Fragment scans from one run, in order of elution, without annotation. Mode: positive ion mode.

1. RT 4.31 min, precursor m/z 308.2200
162.091: 45,
230.118: 42,
246.222: 188,
258.111: 26,
264.232: 999,
276.122: 47,
290.138: 129,
308.221: 961

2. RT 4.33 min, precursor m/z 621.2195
227.090: 133,
267.120: 792,
341.173: 126,
359.184: 999,
377.194: 579,
395.205: 251,
475.124: 43,
493.136: 42,
567.184: 50,
585.197: 50

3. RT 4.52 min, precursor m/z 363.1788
84.960: 112,
133.102: 58,
179.107: 73,
197.117: 60,
253.075: 64,
271.086: 102,
281.070: 356,
299.080: 999,
317.091: 150,
345.186: 116

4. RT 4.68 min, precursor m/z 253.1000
107.047: 999,
113.060: 47,
147.081: 54,
161.060: 46,
161.096: 48,
177.089: 227,
193.085: 102,
195.100: 94,
207.138: 66,
235.132: 68

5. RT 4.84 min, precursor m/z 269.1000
107.086: 239,
109.065: 215,
121.101: 242,
123.081: 312,
135.081: 210,
165.091: 373,
191.107: 280,
205.122: 305,
251.128: 225,
269.100: 999

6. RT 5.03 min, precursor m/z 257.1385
101.060: 488,
111.044: 472,
111.081: 511,
113.060: 656,
151.112: 289,
175.112: 345,
193.123: 667,
221.118: 377,
239.128: 251,
257.136: 999

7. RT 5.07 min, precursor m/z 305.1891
84.081: 370,
132.084: 999,
305.189: 137

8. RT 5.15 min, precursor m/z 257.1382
101.060: 168,
111.044: 168,
111.081: 204,
113.060: 370,
151.112: 165,
175.112: 155,
193.123: 238,
197.081: 212,
221.118: 207,
257.136: 999

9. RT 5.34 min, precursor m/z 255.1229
131.086: 540,
149.096: 551,
159.081: 604,
163.076: 586,
177.091: 952,
195.102: 561,
205.086: 704,
223.097: 999,
237.113: 697,
255.120: 536

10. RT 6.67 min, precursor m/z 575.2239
89.042: 55,
259.078: 40,
331.099: 27,
377.195: 40,
389.142: 28,
415.158: 421,
429.173: 116,
521.235: 74,
539.247: 999,
575.223: 679

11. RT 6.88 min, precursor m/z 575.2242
89.042: 124,
139.016: 132,
377.192: 60,
389.143: 196,
403.158: 62,
415.158: 204,
521.233: 57,
537.231: 98,
539.247: 999,
575.218: 653

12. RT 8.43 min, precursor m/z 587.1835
143.002: 66,
161.012: 95,
201.007: 96,
264.969: 156,
282.980: 400,
287.132: 393,
300.990: 185,
305.142: 81,
357.017: 63,
587.184: 999

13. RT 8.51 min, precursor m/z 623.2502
89.042: 67,
115.037: 25,
125.000: 23,
133.101: 20,
149.097: 25,
341.052: 31,
363.230: 51,
397.236: 999,
525.282: 21

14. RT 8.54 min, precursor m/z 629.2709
89.042: 48,
139.015: 33,
184.073: 38,
331.100: 63,
431.241: 40,
441.173: 403,
455.189: 652,
575.282: 92,
593.294: 999,
629.270: 784

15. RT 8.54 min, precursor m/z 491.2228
79.054: 35,
89.042: 900,
91.054: 58,
93.070: 31,
98.984: 43,
105.070: 33,
125.000: 999,
133.101: 23,
187.019: 935,
305.211: 68

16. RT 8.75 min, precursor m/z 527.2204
79.055: 28,
81.070: 30,
89.042: 52,
91.055: 43,
93.070: 25,
105.070: 23,
149.097: 25,
160.998: 370,
465.202: 999

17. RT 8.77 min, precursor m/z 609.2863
89.042: 999,
101.060: 149,
107.053: 253,
109.065: 42,
125.000: 108,
187.019: 104,
261.185: 646,
317.211: 152,
391.249: 88,
577.262: 80

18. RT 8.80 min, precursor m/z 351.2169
95.086: 52,
119.086: 58,
123.081: 61,
207.138: 54,
235.133: 999,
275.176: 83,
291.196: 85,
319.191: 64,
319.227: 179,
351.215: 632

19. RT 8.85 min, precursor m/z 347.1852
109.101: 851,
137.096: 552,
179.071: 356,
191.107: 554,
209.133: 458,
227.144: 568,
229.123: 371,
269.154: 999,
287.164: 692,
347.184: 816

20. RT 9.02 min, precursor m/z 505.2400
89.042: 791,
93.070: 50,
98.984: 47,
105.070: 41,
125.000: 859,
139.016: 64,
187.019: 999,
305.212: 49,
319.228: 49,
505.237: 118

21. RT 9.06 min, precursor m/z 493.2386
79.055: 21,
81.070: 27,
89.042: 801,
93.070: 42,
95.086: 23,
98.984: 35,
125.000: 870,
135.117: 30,
187.019: 999,
307.226: 77

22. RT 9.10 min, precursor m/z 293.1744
81.070: 185,
93.070: 310,
97.065: 204,
107.086: 284,
113.060: 220,
123.080: 163,
135.117: 849,
149.096: 194,
153.128: 196,
293.173: 999

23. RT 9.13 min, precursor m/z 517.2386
79.054: 28,
89.042: 855,
91.054: 39,
93.070: 24,
98.984: 38,
105.070: 20,
125.000: 968,
131.086: 32,
187.019: 999,
331.227: 42

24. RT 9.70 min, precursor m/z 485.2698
81.070: 37,
85.101: 44,
95.086: 68,
109.101: 37,
139.016: 340,
177.031: 42,
213.053: 67,
285.242: 999,
405.241: 136,
485.271: 41

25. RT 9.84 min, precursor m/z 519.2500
86.097: 25,
89.042: 999,
104.107: 106,
105.110: 25,
146.982: 79,
184.073: 118,
185.077: 28,
311.258: 36,
457.233: 221

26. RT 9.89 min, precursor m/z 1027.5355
81.070: 48,
89.042: 999,
107.053: 249,
125.000: 224,
184.073: 56,
187.019: 226,
311.258: 668,
417.241: 160,
479.259: 56,
497.270: 365

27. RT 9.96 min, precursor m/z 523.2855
81.070: 32,
89.042: 699,
95.086: 30,
98.984: 31,
125.000: 735,
187.019: 999,
337.274: 129

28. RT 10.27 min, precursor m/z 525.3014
81.070: 23,
83.086: 21,
89.042: 766,
95.086: 27,
98.984: 36,
125.000: 805,
187.019: 999,
339.290: 142

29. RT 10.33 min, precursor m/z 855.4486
89.042: 946,
98.984: 43,
125.000: 770,
135.117: 51,
187.019: 999,
293.174: 69,
311.185: 43,
635.268: 34,
651.427: 36,
855.448: 43

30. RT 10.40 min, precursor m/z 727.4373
81.070: 34,
89.042: 821,
91.054: 52,
95.086: 29,
98.984: 35,
125.000: 769,
184.074: 149,
187.019: 999,
311.258: 32,
541.425: 62

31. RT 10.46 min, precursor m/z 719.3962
81.070: 25,
89.042: 615,
91.054: 44,
93.070: 21,
105.070: 32,
125.000: 550,
187.019: 999,
501.358: 75,
687.370: 53,
719.388: 23

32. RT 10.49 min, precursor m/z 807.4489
89.042: 911,
125.000: 781,
135.117: 52,
184.074: 137,
187.019: 999,
293.175: 70,
311.185: 42,
311.258: 37,
603.426: 62,
807.446: 58

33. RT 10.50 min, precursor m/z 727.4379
81.070: 34,
86.097: 35,
89.042: 882,
91.054: 54,
105.070: 37,
125.000: 805,
184.074: 275,
185.077: 47,
187.019: 999,
541.426: 69

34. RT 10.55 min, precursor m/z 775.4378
79.054: 37,
89.042: 941,
91.054: 80,
93.070: 35,
98.984: 47,
105.070: 41,
125.000: 829,
184.074: 189,
187.019: 999,
589.425: 38

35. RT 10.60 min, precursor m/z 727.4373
86.097: 42,
89.042: 833,
91.054: 53,
93.070: 37,
98.984: 37,
125.000: 779,
184.074: 310,
185.077: 61,
187.019: 999,
541.427: 71

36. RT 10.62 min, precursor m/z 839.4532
89.042: 904,
125.000: 755,
137.060: 134,
139.016: 66,
184.074: 206,
187.019: 999,
277.180: 76,
635.431: 84,
667.457: 58,
839.450: 215

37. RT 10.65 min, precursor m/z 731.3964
89.042: 760,
91.054: 29,
98.984: 29,
125.000: 665,
135.117: 48,
153.128: 32,
184.074: 72,
187.019: 999,
545.385: 84,
731.397: 34

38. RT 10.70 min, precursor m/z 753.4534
81.070: 38,
89.042: 778,
91.054: 30,
93.070: 31,
95.086: 39,
98.984: 35,
125.000: 748,
184.074: 72,
187.019: 999,
567.443: 40

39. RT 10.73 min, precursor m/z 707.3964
81.070: 31,
89.042: 726,
95.086: 34,
125.000: 671,
135.117: 58,
153.128: 40,
187.019: 999,
231.160: 30,
521.385: 106,
707.397: 58

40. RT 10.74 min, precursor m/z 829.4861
79.055: 33,
89.042: 874,
91.054: 50,
93.070: 41,
98.984: 45,
125.000: 809,
131.086: 39,
139.016: 40,
184.074: 212,
187.019: 999

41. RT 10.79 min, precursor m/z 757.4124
89.042: 849,
98.984: 35,
125.000: 763,
135.117: 59,
153.128: 42,
184.074: 40,
187.019: 999,
231.159: 27,
287.185: 32,
571.400: 60

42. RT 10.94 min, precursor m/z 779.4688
81.070: 35,
89.042: 811,
91.054: 31,
95.086: 41,
98.984: 35,
125.000: 759,
184.074: 41,
187.019: 999,
309.242: 29,
593.458: 31

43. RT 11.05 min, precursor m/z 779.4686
81.070: 57,
89.042: 954,
91.054: 45,
93.070: 41,
95.086: 47,
98.984: 53,
125.000: 931,
184.074: 71,
187.019: 999,
593.459: 31

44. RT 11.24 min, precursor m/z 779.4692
81.070: 31,
89.042: 746,
93.070: 28,
95.086: 68,
98.984: 29,
125.000: 704,
184.074: 78,
187.019: 999,
593.457: 40

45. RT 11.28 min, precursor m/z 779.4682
81.070: 22,
89.042: 851,
91.055: 24,
93.070: 21,
98.984: 45,
125.000: 812,
184.073: 106,
185.077: 24,
187.019: 999,
593.459: 47

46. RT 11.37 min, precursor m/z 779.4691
81.070: 40,
86.097: 32,
89.042: 765,
91.055: 42,
93.070: 33,
95.086: 49,
98.984: 46,
125.000: 759,
184.074: 104,
187.019: 999

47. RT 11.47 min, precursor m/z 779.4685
79.054: 43,
81.070: 59,
89.042: 854,
95.086: 37,
98.984: 49,
125.000: 805,
184.074: 111,
185.078: 33,
187.019: 999,
593.455: 46

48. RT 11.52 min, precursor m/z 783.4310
89.042: 28,
184.074: 23,
198.965: 25,
270.986: 115,
273.180: 70,
288.997: 25,
329.028: 147,
453.284: 20,
555.222: 571,
783.431: 999

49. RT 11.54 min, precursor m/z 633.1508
75.967: 38,
93.070: 37,
95.983: 38,
498.208: 83,
546.227: 81,
606.973: 56,
633.149: 999

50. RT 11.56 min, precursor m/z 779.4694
81.070: 37,
89.042: 716,
91.054: 30,
95.086: 33,
98.984: 36,
125.000: 670,
184.074: 99,
187.019: 999,
593.458: 34,
779.467: 209

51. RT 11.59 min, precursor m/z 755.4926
89.042: 20,
100.112: 21,
184.073: 24,
187.019: 22,
425.178: 144,
469.277: 193,
509.270: 27,
653.388: 999,
737.479: 53

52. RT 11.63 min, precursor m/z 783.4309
198.965: 31,
270.986: 112,
273.180: 44,
285.243: 12,
288.997: 14,
329.027: 148,
522.461: 13,
555.222: 533,
783.431: 999

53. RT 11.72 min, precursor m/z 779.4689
81.070: 41,
89.042: 743,
91.054: 36,
93.070: 48,
119.086: 40,
125.000: 791,
184.074: 92,
187.019: 999,
309.242: 41,
593.456: 39

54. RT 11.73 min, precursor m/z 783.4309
270.986: 86,
273.181: 51,
285.243: 23,
286.247: 18,
288.996: 23,
312.262: 16,
329.028: 128,
522.461: 22,
555.222: 444,
783.431: 999

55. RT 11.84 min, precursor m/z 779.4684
89.042: 782,
91.054: 47,
93.070: 51,
95.086: 27,
98.984: 43,
125.000: 828,
184.073: 67,
185.078: 23,
187.019: 999,
189.015: 28

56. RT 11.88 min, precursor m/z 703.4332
89.042: 791,
125.000: 806,
184.073: 68,
187.019: 999,
357.203: 375,
515.337: 66,
517.427: 55,
529.349: 67,
667.455: 911,
703.435: 256

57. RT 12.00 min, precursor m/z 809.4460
89.042: 31,
184.073: 45,
270.986: 101,
273.181: 25,
288.997: 25,
299.196: 37,
329.028: 170,
555.222: 353,
581.238: 214,
809.446: 999

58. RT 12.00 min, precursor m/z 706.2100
86.097: 63,
91.058: 99,
125.000: 79,
184.074: 999,
227.042: 62,
241.012: 59,
299.063: 71,
357.068: 110,
361.026: 87,
364.728: 64

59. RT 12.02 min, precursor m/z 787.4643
230.993: 27,
285.243: 27,
325.235: 65,
351.252: 111,
551.253: 39,
561.450: 999,
577.264: 64,
787.455: 111

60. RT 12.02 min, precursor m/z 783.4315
89.042: 35,
270.986: 95,
273.181: 50,
285.242: 65,
312.261: 50,
329.028: 114,
522.459: 50,
555.222: 433,
557.418: 367,
783.430: 999

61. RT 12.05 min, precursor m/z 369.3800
324.326: 999,
369.384: 579

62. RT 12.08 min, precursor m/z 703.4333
89.042: 617,
125.000: 555,
187.019: 788,
311.257: 124,
357.204: 631,
413.229: 148,
515.338: 136,
529.351: 310,
667.456: 997,
703.429: 999

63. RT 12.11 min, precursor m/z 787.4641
285.243: 28,
325.235: 57,
351.251: 110,
551.250: 50,
561.450: 999,
577.268: 69,
787.464: 101

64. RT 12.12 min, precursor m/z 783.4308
270.986: 128,
273.180: 73,
285.243: 73,
286.247: 44,
288.997: 35,
329.028: 191,
522.460: 47,
555.222: 612,
557.417: 202,
783.431: 999

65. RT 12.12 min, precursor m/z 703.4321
89.042: 204,
125.000: 177,
187.019: 303,
311.258: 72,
357.204: 413,
413.230: 77,
515.335: 148,
555.364: 67,
667.455: 999,
703.430: 734

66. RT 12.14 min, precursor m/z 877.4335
89.042: 99,
270.986: 71,
299.196: 21,
329.028: 124,
555.221: 234,
581.239: 149,
809.447: 999

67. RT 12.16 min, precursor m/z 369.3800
86.097: 26,
324.326: 999,
369.384: 590

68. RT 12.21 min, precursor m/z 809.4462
184.074: 23,
187.019: 24,
270.986: 100,
288.996: 28,
299.196: 34,
329.028: 138,
555.222: 291,
581.237: 162,
583.433: 40,
809.446: 999

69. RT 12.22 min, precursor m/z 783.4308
270.986: 93,
273.180: 75,
285.241: 57,
311.258: 40,
312.261: 37,
329.027: 146,
522.463: 44,
555.222: 504,
557.418: 114,
783.431: 999

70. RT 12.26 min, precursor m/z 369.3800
86.097: 22,
324.326: 999,
369.384: 601

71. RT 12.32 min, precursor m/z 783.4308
270.986: 102,
273.180: 80,
285.242: 62,
286.246: 35,
288.996: 36,
329.028: 150,
522.460: 41,
555.222: 544,
557.419: 49,
783.431: 999

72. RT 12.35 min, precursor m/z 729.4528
81.070: 47,
89.042: 636,
93.070: 30,
95.086: 41,
98.985: 28,
125.000: 702,
184.074: 64,
187.019: 999,
543.443: 81,
546.462: 29

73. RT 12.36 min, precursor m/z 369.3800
86.097: 21,
324.326: 999,
369.384: 596

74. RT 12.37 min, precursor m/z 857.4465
89.042: 29,
125.000: 32,
187.019: 30,
195.004: 36,
270.986: 140,
329.027: 205,
347.196: 38,
555.221: 356,
629.234: 127,
857.444: 999

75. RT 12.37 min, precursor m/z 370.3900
324.327: 99,
325.330: 999,
370.388: 603

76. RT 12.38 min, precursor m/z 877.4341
89.042: 52,
270.987: 87,
273.180: 23,
329.030: 90,
555.222: 259,
581.238: 151,
809.447: 999

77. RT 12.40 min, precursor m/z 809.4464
198.965: 22,
270.986: 103,
273.180: 29,
288.997: 26,
299.195: 40,
329.028: 155,
555.222: 336,
581.238: 207,
583.433: 41,
809.447: 999

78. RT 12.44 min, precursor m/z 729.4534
81.070: 53,
89.042: 808,
93.070: 35,
95.086: 43,
98.984: 31,
125.000: 739,
135.117: 35,
184.074: 73,
187.019: 999,
543.438: 47

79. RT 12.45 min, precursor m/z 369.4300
86.097: 21,
324.327: 999,
369.430: 374

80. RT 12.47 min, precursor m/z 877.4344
89.042: 81,
184.073: 23,
270.986: 78,
299.196: 48,
329.029: 165,
555.222: 302,
581.242: 141,
809.447: 999

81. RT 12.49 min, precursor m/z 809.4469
198.964: 23,
270.986: 109,
273.181: 29,
286.981: 20,
288.996: 25,
299.195: 39,
329.028: 153,
555.222: 337,
581.238: 201,
809.448: 999

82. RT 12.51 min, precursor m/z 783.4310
195.003: 41,
270.986: 134,
273.180: 55,
285.242: 50,
286.246: 33,
288.997: 33,
329.028: 202,
522.463: 43,
555.222: 530,
783.431: 999

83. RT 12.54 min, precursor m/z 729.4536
81.070: 41,
89.042: 688,
93.070: 37,
95.086: 43,
98.984: 25,
125.000: 646,
184.074: 53,
187.019: 999,
311.257: 24,
543.441: 62

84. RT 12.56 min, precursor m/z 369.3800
324.326: 999,
369.384: 643

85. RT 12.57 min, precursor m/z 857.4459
89.042: 18,
270.986: 101,
273.181: 20,
288.998: 21,
329.028: 216,
347.198: 40,
555.222: 370,
629.238: 123,
649.446: 40,
857.447: 999

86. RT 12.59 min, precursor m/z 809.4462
89.042: 25,
198.965: 38,
270.986: 122,
273.181: 26,
288.996: 31,
299.197: 41,
329.028: 202,
555.222: 332,
581.238: 180,
809.447: 999

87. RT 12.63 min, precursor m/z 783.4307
270.986: 101,
273.181: 53,
285.243: 51,
286.246: 32,
311.258: 19,
312.262: 41,
329.028: 175,
522.461: 41,
555.222: 610,
783.431: 999

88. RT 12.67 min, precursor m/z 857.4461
195.004: 25,
270.986: 137,
288.997: 48,
329.028: 202,
347.197: 50,
555.222: 484,
629.239: 173,
631.436: 25,
649.449: 43,
857.446: 999

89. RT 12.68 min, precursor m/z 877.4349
89.042: 51,
270.986: 90,
273.180: 44,
329.029: 129,
555.222: 275,
581.238: 177,
809.446: 999

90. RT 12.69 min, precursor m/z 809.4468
198.965: 23,
270.986: 139,
273.181: 35,
286.981: 24,
288.997: 25,
299.195: 43,
329.028: 191,
555.222: 412,
581.238: 227,
809.447: 999

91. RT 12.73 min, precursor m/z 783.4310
89.042: 31,
270.986: 109,
273.181: 52,
285.242: 60,
286.246: 16,
288.997: 38,
329.027: 159,
522.460: 45,
555.223: 472,
783.432: 999

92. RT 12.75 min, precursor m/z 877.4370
89.042: 50,
270.986: 101,
288.998: 21,
329.028: 167,
555.222: 269,
575.193: 122,
581.239: 127,
629.237: 43,
809.447: 999

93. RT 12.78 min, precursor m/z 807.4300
125.000: 25,
184.074: 57,
270.986: 136,
273.181: 57,
288.997: 44,
297.181: 44,
329.027: 176,
555.222: 283,
579.224: 182,
807.431: 999

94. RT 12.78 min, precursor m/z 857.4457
195.004: 123,
270.985: 133,
329.028: 205,
555.222: 460,
629.243: 200,
629.416: 32,
631.428: 127,
649.446: 51,
685.417: 99,
857.447: 999

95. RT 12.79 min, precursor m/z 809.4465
198.965: 20,
270.986: 88,
273.181: 19,
286.981: 13,
288.996: 21,
299.195: 27,
329.028: 142,
555.222: 265,
581.238: 166,
809.447: 999

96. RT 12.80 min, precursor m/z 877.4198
89.042: 53,
270.986: 238,
329.028: 279,
347.197: 67,
555.222: 225,
575.190: 340,
581.238: 136,
629.239: 198,
809.446: 999,
877.416: 873

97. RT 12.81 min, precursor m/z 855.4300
89.042: 67,
91.054: 24,
125.000: 108,
184.073: 24,
187.019: 85,
325.214: 25,
327.195: 34,
345.204: 81,
399.254: 139,
629.420: 999

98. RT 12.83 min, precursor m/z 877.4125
270.986: 225,
288.997: 60,
329.028: 338,
347.196: 101,
555.222: 164,
575.191: 434,
581.241: 82,
629.239: 230,
809.447: 793,
877.416: 999

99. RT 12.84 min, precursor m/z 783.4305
270.986: 87,
273.181: 49,
285.243: 60,
286.247: 46,
311.259: 39,
312.261: 41,
329.028: 147,
522.462: 55,
555.222: 469,
783.431: 999

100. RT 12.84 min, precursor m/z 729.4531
81.070: 36,
89.042: 774,
93.070: 36,
95.086: 38,
98.984: 34,
125.000: 718,
184.073: 57,
187.019: 999,
309.242: 29,
543.441: 84

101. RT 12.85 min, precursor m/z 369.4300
86.097: 21,
324.327: 999,
369.430: 430

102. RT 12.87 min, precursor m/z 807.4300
89.042: 18,
125.000: 21,
184.074: 21,
270.986: 97,
288.997: 21,
297.181: 35,
329.028: 156,
555.222: 306,
579.221: 188,
807.432: 999

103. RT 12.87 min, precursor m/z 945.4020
148.926: 42,
270.987: 173,
329.030: 258,
347.195: 63,
555.226: 98,
575.191: 345,
581.237: 108,
629.239: 216,
809.447: 430,
877.415: 999

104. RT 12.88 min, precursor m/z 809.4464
198.965: 26,
270.986: 102,
273.179: 33,
286.981: 18,
288.996: 29,
299.195: 39,
329.028: 172,
555.222: 307,
581.238: 198,
809.446: 999

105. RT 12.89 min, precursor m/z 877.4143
270.986: 208,
288.997: 54,
329.028: 335,
347.197: 79,
555.222: 97,
575.191: 444,
581.239: 67,
629.238: 231,
809.447: 386,
877.416: 999

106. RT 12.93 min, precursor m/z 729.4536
81.070: 40,
89.042: 770,
93.070: 34,
95.086: 37,
98.984: 37,
125.000: 664,
184.074: 44,
187.019: 999,
543.442: 76

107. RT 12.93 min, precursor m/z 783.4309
89.042: 52,
198.965: 21,
270.987: 121,
273.181: 63,
285.244: 56,
288.996: 27,
329.028: 184,
522.460: 28,
555.222: 552,
783.432: 999

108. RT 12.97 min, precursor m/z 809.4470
198.965: 22,
228.976: 16,
270.986: 112,
273.180: 28,
288.996: 26,
299.195: 40,
329.028: 158,
555.222: 314,
581.237: 201,
809.446: 999

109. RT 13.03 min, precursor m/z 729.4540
81.070: 30,
89.042: 688,
93.070: 31,
95.086: 41,
98.984: 24,
125.000: 668,
184.073: 51,
187.019: 999,
311.257: 25,
543.442: 69

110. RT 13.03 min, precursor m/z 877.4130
89.042: 51,
270.986: 176,
329.028: 293,
347.198: 69,
555.224: 168,
575.190: 360,
581.237: 83,
629.238: 225,
809.445: 755,
877.416: 999

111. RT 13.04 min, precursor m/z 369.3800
86.097: 21,
324.326: 999,
369.384: 628

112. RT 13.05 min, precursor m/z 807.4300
125.000: 46,
184.074: 57,
198.964: 28,
270.986: 123,
273.181: 35,
297.180: 33,
329.028: 183,
555.222: 262,
579.222: 275,
807.432: 999

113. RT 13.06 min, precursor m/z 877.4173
89.042: 234,
270.986: 213,
329.028: 354,
347.198: 67,
555.221: 233,
575.191: 401,
581.236: 145,
629.237: 185,
809.445: 980,
877.415: 999

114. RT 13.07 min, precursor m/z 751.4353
86.097: 20,
89.042: 999,
146.982: 120,
565.423: 116,
689.418: 23

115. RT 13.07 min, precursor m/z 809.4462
89.042: 57,
160.998: 17,
270.986: 101,
273.180: 30,
288.997: 27,
299.195: 31,
329.028: 142,
555.222: 292,
581.237: 178,
809.446: 999

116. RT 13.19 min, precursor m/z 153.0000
88.004: 130,
88.953: 267,
89.002: 837,
98.007: 501,
100.014: 157,
111.968: 999,
112.018: 169,
117.960: 244,
129.979: 612,
135.970: 150

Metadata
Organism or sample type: Pseudo-nitzschia delicatissima
MS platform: Q-Exactive
This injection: extract: unfiltered; material: culture dissolved organic matter
Title: Pseudonitzschia Metabolomes
